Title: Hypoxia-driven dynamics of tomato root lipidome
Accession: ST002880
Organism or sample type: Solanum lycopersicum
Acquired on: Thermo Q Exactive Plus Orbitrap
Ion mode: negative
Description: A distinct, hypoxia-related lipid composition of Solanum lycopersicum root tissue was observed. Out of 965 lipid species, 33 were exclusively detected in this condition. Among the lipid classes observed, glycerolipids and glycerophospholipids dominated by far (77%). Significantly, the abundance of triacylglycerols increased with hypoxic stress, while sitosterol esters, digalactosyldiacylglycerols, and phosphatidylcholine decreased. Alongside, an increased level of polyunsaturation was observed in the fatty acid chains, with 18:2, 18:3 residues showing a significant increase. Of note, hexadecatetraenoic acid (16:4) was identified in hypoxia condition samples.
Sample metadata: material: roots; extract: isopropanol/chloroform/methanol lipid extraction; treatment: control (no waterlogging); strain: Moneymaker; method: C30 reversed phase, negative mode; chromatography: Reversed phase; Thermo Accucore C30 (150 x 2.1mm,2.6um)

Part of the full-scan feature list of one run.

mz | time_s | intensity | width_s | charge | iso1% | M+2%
898.6994 | 1420 | 1.3e5 | 9 | 1 | 63 | 22
952.7379 | 1420 | 8.9e4 | 9 | 1 | 52 | -
975.5633 | 1422 | 1.2e5 | 9 | 1 | 57 | 24
894.6214 | 1422 | 7.0e4 | 10 | 1 | 52 | -
974.5639 | 1422 | 6.3e4 | 9 | - | - | -
100.9322 | 1423 | 5.0e5 | 5 | - | - | -
112.9977 | 1423 | 9.0e4 | 17 | - | - | -
117.9350 | 1424 | 2.2e5 | 7 | - | - | -
121.0282 | 1426 | 2.4e5 | 7 | - | - | -
383.2594 | 1428 | 4.3e5 | 30 | 1 | 31 | -
127.0388 | 1428 | 1.1e5 | 11 | - | - | -
780.6339 | 1430 | 2.7e5 | 8 | 1 | 49 | -
145.9301 | 1430 | 1.6e5 | 24 | - | - | -
644.1811 | 1430 | 6.0e4 | 23 | - | - | -
156.9800 | 1432 | 4.6e5 | 24 | 1 | 4 | 13
113.9249 | 1432 | 4.5e5 | 24 | - | - | -
597.1890 | 1432 | 2.8e5 | 23 | - | - | -
189.9204 | 1432 | 2.6e5 | 23 | - | - | -
353.2124 | 1432 | 1.3e5 | 31 | - | - | -
131.9144 | 1432 | 9.9e4 | 24 | - | - | -
118.9352 | 1432 | 9.8e4 | 23 | - | - | -
912.6697 | 1432 | 9.3e4 | 8 | 1 | 55 | -
158.8921 | 1432 | 8.0e4 | 10 | - | - | -
416.2276 | 1432 | 6.4e4 | 27 | - | - | -
145.9256 | 1432 | 6.4e4 | 23 | - | - | -
158.9676 | 1432 | 6.2e4 | 24 | - | - | -
437.2059 | 1433 | 3.0e5 | 23 | 1 | 24 | -
112.9452 | 1433 | 2.2e5 | 16 | - | - | -
118.9255 | 1433 | 1.8e5 | 21 | - | - | -
130.9278 | 1433 | 1.5e5 | 23 | - | - | -
189.8883 | 1433 | 8.3e4 | 21 | - | - | -
206.8827 | 1433 | 7.9e4 | 23 | - | - | -
101.9400 | 1433 | 5.8e4 | 24 | - | - | -
180.8832 | 1433 | 5.7e4 | 23 | - | - | -
838.6237 | 1435 | 3.5e5 | 8 | 1 | 43 | 20
142.9279 | 1435 | 2.3e5 | 23 | - | - | -
160.9174 | 1435 | 1.3e5 | 23 | - | - | -
714.6177 | 1435 | 9.1e4 | 8 | - | - | -
228.9938 | 1435 | 9.0e4 | 347 | - | - | -
112.9796 | 1435 | 8.4e4 | 34 | - | - | -
173.9254 | 1435 | 7.5e4 | 24 | - | - | -
978.7546 | 1435 | 5.8e4 | 8 | - | - | -
114.9327 | 1437 | 2.8e5 | 24 | - | - | -
415.2241 | 1437 | 1.9e5 | 29 | - | - | -
407.1688 | 1437 | 1.1e5 | 24 | 1 | 31 | -
117.9237 | 1437 | 8.4e4 | 23 | - | - | -
176.9124 | 1437 | 6.3e4 | 23 | - | - | -
135.8936 | 1437 | 6.2e4 | 18 | - | - | -
121.0282 | 1438 | 2.9e5 | 26 | - | - | -
147.9201 | 1438 | 2.3e5 | 116 | - | - | -
221.8784 | 1438 | 2.0e5 | 21 | - | - | -
114.9885 | 1438 | 1.6e5 | 28 | - | - | -
136.8904 | 1438 | 1.1e5 | 19 | - | - | -
251.8853 | 1438 | 1.0e5 | 19 | - | - | -
160.9782 | 1438 | 8.7e4 | 27 | - | - | -
134.9206 | 1438 | 8.2e4 | 23 | - | - | -
115.9236 | 1438 | 6.3e4 | 23 | - | - | -
232.9308 | 1438 | 5.3e4 | 25 | - | - | -
483.1957 | 1438 | 5.2e4 | 24 | - | - | -
222.8778 | 1440 | 4.8e5 | 21 | - | - | -
160.8917 | 1440 | 1.8e5 | 23 | - | - | -
184.8890 | 1440 | 1.3e5 | 23 | - | - | -
164.8945 | 1440 | 9.7e4 | 23 | - | - | -
161.8931 | 1440 | 9.2e4 | 23 | - | - | -
202.9391 | 1440 | 8.1e4 | 18 | - | - | -
677.5517 | 1440 | 7.7e4 | 8 | - | - | -
336.8560 | 1440 | 7.4e4 | 19 | - | - | -
102.9306 | 1440 | 6.8e4 | 23 | - | - | -
287.8662 | 1440 | 6.0e4 | 19 | - | - | -
128.9273 | 1440 | 5.5e4 | 24 | - | - | -
204.8820 | 1440 | 5.5e4 | 23 | - | - | -
343.8526 | 1440 | 5.5e4 | 24 | - | - | -
115.9592 | 1440 | 5.3e4 | 28 | - | - | -
160.9345 | 1440 | 5.1e4 | 19 | - | - | -
551.1989 | 1441 | 3.9e5 | 24 | - | - | -
134.8935 | 1441 | 3.5e5 | 19 | - | - | -
133.9224 | 1441 | 3.3e5 | 23 | 1 | 9 | -
101.9323 | 1441 | 2.9e5 | 23 | - | - | -
162.8925 | 1441 | 2.4e5 | 21 | - | - | -
100.9246 | 1441 | 2.2e5 | 23 | - | - | -
190.8876 | 1441 | 2.1e5 | 21 | - | - | -
112.9461 | 1441 | 2.1e5 | 8 | - | - | -
258.9008 | 1441 | 2.0e5 | 18 | - | - | -
218.8775 | 1441 | 1.7e5 | 21 | - | - | -
235.0847 | 1441 | 1.6e5 | 644 | - | - | -
341.8574 | 1441 | 1.5e5 | 21 | - | - | -
113.0241 | 1441 | 1.3e5 | 11 | - | - | -
213.9102 | 1441 | 1.3e5 | 21 | - | - | -
206.9722 | 1441 | 1.1e5 | 23 | - | - | -
183.8971 | 1441 | 8.9e4 | 23 | - | - | -
583.1363 | 1441 | 8.3e4 | 21 | - | - | -
112.9975 | 1441 | 8.2e4 | 7 | - | - | -
100.9447 | 1441 | 7.7e4 | 21 | - | - | -
271.0161 | 1441 | 7.5e4 | 13 | - | - | -
329.9018 | 1441 | 7.3e4 | 23 | - | - | -
322.7977 | 1441 | 7.3e4 | 11 | - | - | -
170.8324 | 1441 | 6.9e4 | 16 | - | - | -
241.8564 | 1441 | 6.8e4 | 16 | - | - | -
157.9000 | 1441 | 6.4e4 | 19 | - | - | -
334.8549 | 1441 | 6.0e4 | 18 | - | - | -
333.8562 | 1441 | 5.9e4 | 19 | - | - | -
165.8364 | 1441 | 5.7e4 | 15 | - | - | -
334.8236 | 1441 | 5.2e4 | 11 | - | - | -
314.7662 | 1441 | 5.1e4 | 8 | - | - | -
118.9229 | 1443 | 3.5e5 | 19 | - | - | -
220.8771 | 1443 | 3.5e5 | 21 | - | - | -
219.8782 | 1443 | 3.2e5 | 21 | - | - | -
216.8792 | 1443 | 3.0e5 | 21 | - | - | -
248.9604 | 1443 | 3.0e5 | 13 | - | - | -
224.8799 | 1443 | 2.2e5 | 21 | - | - | -
159.8929 | 1443 | 1.8e5 | 23 | - | - | -
156.8938 | 1443 | 1.5e5 | 23 | - | - | -
598.1914 | 1443 | 1.2e5 | 23 | 1 | 22 | -
643.1788 | 1443 | 1.1e5 | 23 | - | - | -
236.9300 | 1443 | 1.1e5 | 21 | - | - | -
200.8582 | 1443 | 1.0e5 | 18 | - | - | -
228.9055 | 1443 | 9.0e4 | 24 | - | - | -
319.8728 | 1443 | 9.0e4 | 15 | - | - | -
210.9160 | 1443 | 8.7e4 | 18 | - | - | -
192.8897 | 1443 | 8.1e4 | 21 | - | - | -
210.8483 | 1443 | 8.0e4 | 15 | - | - | -
124.9901 | 1443 | 7.2e4 | 27 | - | - | -
340.8597 | 1443 | 7.1e4 | 23 | - | - | -
197.9626 | 1443 | 7.0e4 | 19 | - | - | -
206.8502 | 1443 | 6.5e4 | 18 | - | - | -
284.8672 | 1443 | 6.4e4 | 21 | - | - | -
209.8493 | 1443 | 5.9e4 | 21 | - | - | -
194.8826 | 1443 | 5.6e4 | 21 | - | - | -
115.8788 | 1443 | 5.5e4 | 24 | - | - | -
173.8682 | 1443 | 5.4e4 | 19 | - | - | -
196.8539 | 1443 | 5.3e4 | 16 | - | - | -
234.9292 | 1443 | 5.3e4 | 23 | - | - | -
112.9802 | 1445 | 2.2e5 | 27 | - | - | -
342.8551 | 1445 | 1.9e5 | 21 | - | - | -
188.8872 | 1445 | 1.7e5 | 19 | - | - | -
187.8881 | 1445 | 1.2e5 | 21 | - | - | -
180.9724 | 1445 | 1.2e5 | 21 | - | - | -
112.9895 | 1445 | 9.8e4 | 25 | - | - | -
332.8267 | 1445 | 9.5e4 | 18 | - | - | -
290.8659 | 1445 | 9.0e4 | 23 | - | - | -
158.8922 | 1445 | 8.8e4 | 15 | - | - | -
299.9193 | 1445 | 8.1e4 | 23 | - | - | -
233.9304 | 1445 | 7.0e4 | 25 | - | - | -
101.9227 | 1445 | 6.6e4 | 23 | - | - | -
288.8649 | 1445 | 6.3e4 | 19 | - | - | -
331.8288 | 1445 | 6.2e4 | 18 | - | - | -
814.6331 | 1445 | 5.5e4 | 6 | - | - | -
198.9412 | 1445 | 5.5e4 | 25 | - | - | -
113.0229 | 1446 | 3.5e5 | 11 | - | - | -
754.6572 | 1446 | 2.9e5 | 8 | 1 | 45 | -
822.6449 | 1446 | 2.0e5 | 10 | 1 | 57 | -
552.2024 | 1446 | 1.2e5 | 24 | - | - | -
127.0388 | 1446 | 1.1e5 | 17 | - | - | -
112.9976 | 1446 | 8.9e4 | 6 | - | - | -
868.6345 | 1446 | 8.4e4 | 10 | 1 | 86 | -
186.8873 | 1446 | 8.4e4 | 21 | - | - | -
138.0185 | 1448 | 3.0e5 | 34 | - | - | -
928.7015 | 1448 | 2.6e5 | 8 | 1 | 56 | 19
912.7151 | 1452 | 6.0e4 | 8 | 1 | 67 | -
112.9977 | 1454 | 7.6e4 | 4 | - | - | -
983.7324 | 1455 | 2.3e5 | 6 | 1 | 61 | -
840.6483 | 1457 | 2.6e5 | 10 | 1 | 54 | -
991.7460 | 1459 | 1.3e5 | 7 | 1 | 65 | 26
127.0387 | 1460 | 1.0e5 | 8 | - | - | -
117.9350 | 1462 | 3.8e5 | 7 | - | - | -
726.6623 | 1462 | 3.8e5 | 6 | 1 | 47 | -
794.6496 | 1462 | 1.2e5 | 6 | 1 | 55 | -
158.8916 | 1462 | 6.0e4 | 8 | - | - | -
852.6485 | 1463 | 3.6e5 | 8 | 1 | 52 | 18
156.9800 | 1463 | 3.0e5 | 25 | - | - | -
121.0282 | 1463 | 2.8e5 | 17 | - | - | -
112.9975 | 1463 | 9.3e4 | 12 | - | - | -
236.9300 | 1463 | 6.4e4 | 27 | - | - | -
216.8792 | 1465 | 2.4e5 | 23 | - | - | -
437.2059 | 1465 | 2.1e5 | 21 | - | - | -
112.9800 | 1465 | 2.0e5 | 10 | - | - | -
112.9458 | 1465 | 1.9e5 | 5 | - | - | -
221.8784 | 1465 | 1.8e5 | 21 | - | - | -
159.8929 | 1465 | 1.7e5 | 24 | - | - | -
224.8799 | 1465 | 1.5e5 | 23 | - | - | -
160.8917 | 1465 | 1.3e5 | 24 | - | - | -
113.0241 | 1465 | 1.3e5 | 6 | - | - | -
188.8872 | 1465 | 1.0e5 | 24 | - | - | -
161.8930 | 1465 | 8.5e4 | 21 | - | - | -
192.8897 | 1465 | 7.8e4 | 23 | - | - | -
186.8874 | 1465 | 7.5e4 | 21 | - | - | -
131.9144 | 1465 | 6.8e4 | 25 | - | - | -
176.9124 | 1465 | 6.5e4 | 11 | - | - | -
206.8828 | 1465 | 6.3e4 | 21 | - | - | -
233.9304 | 1465 | 6.1e4 | 26 | - | - | -
124.9901 | 1465 | 5.9e4 | 24 | - | - | -
134.9206 | 1465 | 5.7e4 | 22 | - | - | -
214.8511 | 1465 | 5.3e4 | 18 | - | - | -
222.8778 | 1467 | 3.5e5 | 23 | - | - | -
145.9225 | 1467 | 3.4e5 | 24 | 1 | 9 | -
219.8782 | 1467 | 2.8e5 | 23 | - | - | -
220.8771 | 1467 | 2.4e5 | 23 | - | - | -
597.1889 | 1467 | 2.3e5 | 11 | 1 | 46 | 14
118.9229 | 1467 | 2.0e5 | 21 | - | - | -
101.9323 | 1467 | 1.9e5 | 24 | - | - | -
